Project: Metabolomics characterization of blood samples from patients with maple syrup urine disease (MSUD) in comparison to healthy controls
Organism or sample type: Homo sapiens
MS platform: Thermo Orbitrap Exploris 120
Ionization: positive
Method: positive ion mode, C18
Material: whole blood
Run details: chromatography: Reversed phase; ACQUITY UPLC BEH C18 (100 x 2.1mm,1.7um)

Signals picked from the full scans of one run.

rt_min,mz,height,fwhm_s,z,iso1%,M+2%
0.58,88.0220,2.0e6,4,-,-,-
0.58,189.1231,1.8e6,5,-,-,-
0.58,116.0756,1.4e6,3,-,-,-
0.58,313.0286,1.4e6,5,-,-,-
0.58,116.0485,1.3e6,7,-,-,-
0.58,219.1337,1.2e6,6,-,-,-
0.58,246.1444,1.2e6,6,-,-,-
0.58,299.0132,1.2e6,7,-,-,-
0.58,184.0279,1.0e6,2,-,-,-
0.58,220.0188,9.1e5,5,-,-,-
0.58,229.1543,8.9e5,5,-,-,-
0.58,170.0576,8.7e5,4,-,-,-
0.58,232.1539,8.3e5,3,-,-,-
0.58,123.0441,6.9e6,5,-,-,-
0.58,218.1384,5.4e6,5,1,16,-
0.58,198.0371,4.5e6,5,-,-,-
0.58,269.0874,4.0e6,4,-,-,-
0.58,267.0582,3.7e6,7,-,-,-
0.58,119.0492,3.6e6,4,-,-,-
0.58,138.0428,3.5e6,4,-,-,-
0.58,295.0657,3.2e6,4,-,-,-
0.58,254.1242,1.9e6,3,-,-,-
0.58,360.0319,1.7e6,4,-,-,-
0.58,252.1087,1.6e6,4,-,-,-
0.58,151.0575,1.5e6,2,-,-,-
0.58,427.1074,1.4e6,5,-,-,-
0.58,271.0741,1.2e6,4,-,-,-
0.58,214.0109,1.2e6,4,-,-,-
0.58,286.0962,1.2e6,3,-,-,-
0.58,284.0985,1.2e6,2,-,-,-
0.58,318.1188,1.2e6,4,-,-,-
0.58,216.0628,1.1e6,3,-,-,-
0.58,310.1755,1.0e6,6,-,-,-
0.58,71.0497,9.9e5,8,-,-,-
0.58,322.0761,9.4e5,4,-,-,-
0.58,274.0915,9.0e5,3,-,-,-
0.58,329.0034,9.0e5,16,-,-,-
0.58,414.8126,8.8e5,4,-,-,-
0.58,256.8982,7.9e5,4,-,-,-
0.59,104.0531,7.6e6,5,-,-,-
